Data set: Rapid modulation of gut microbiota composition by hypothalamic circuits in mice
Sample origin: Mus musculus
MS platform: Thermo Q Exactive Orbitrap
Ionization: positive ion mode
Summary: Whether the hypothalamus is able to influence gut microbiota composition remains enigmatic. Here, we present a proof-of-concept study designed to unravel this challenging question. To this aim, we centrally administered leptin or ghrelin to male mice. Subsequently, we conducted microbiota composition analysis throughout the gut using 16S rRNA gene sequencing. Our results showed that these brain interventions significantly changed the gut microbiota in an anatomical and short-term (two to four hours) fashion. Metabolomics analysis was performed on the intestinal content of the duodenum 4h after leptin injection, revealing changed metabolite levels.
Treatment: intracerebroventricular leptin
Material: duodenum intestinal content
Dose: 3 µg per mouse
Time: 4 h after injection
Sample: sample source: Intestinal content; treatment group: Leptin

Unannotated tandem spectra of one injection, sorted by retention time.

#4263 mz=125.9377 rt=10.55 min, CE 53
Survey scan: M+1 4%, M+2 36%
peaks = [(84.9113,100)]

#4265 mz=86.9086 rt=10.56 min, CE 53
peaks = [(86.9087,100)]

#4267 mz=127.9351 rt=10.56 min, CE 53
peaks = [(85.0842,4),(86.9087,100)]

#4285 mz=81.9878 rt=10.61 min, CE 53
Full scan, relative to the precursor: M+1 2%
peaks = [(54.0342,60),(55.0376,100),(59.9981,37),(64.0585,34)]

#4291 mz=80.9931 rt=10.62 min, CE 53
peaks = [(53.9978,42),(54.0342,100)]

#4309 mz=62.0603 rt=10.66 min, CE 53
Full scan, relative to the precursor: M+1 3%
peaks = [(58.9599,1),(60.3631,1),(62.0603,100)]

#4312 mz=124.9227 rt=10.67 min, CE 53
peaks = [(61.9239,35),(92.0002,100),(92.0052,61),(107.0608,55)]

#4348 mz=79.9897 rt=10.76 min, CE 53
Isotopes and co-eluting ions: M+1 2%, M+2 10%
peaks = [(53.1332,80),(54.0149,100),(61.5095,80),(67.7107,86),(71.4938,87)]

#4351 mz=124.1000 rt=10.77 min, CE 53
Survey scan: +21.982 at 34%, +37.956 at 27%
peaks = [(59.0680,32),(61.0647,5),(77.0913,100),(92.0007,2)]

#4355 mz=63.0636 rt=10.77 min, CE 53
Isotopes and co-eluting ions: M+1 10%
peaks = [(50.4593,7),(53.8130,6),(56.0712,6),(63.0637,100)]

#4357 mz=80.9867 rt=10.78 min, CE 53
peaks = [(53.9978,40),(54.0342,100)]

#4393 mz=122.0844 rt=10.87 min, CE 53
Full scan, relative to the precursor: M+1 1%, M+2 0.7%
peaks = [(75.0757,100),(105.0699,4),(122.0845,19)]
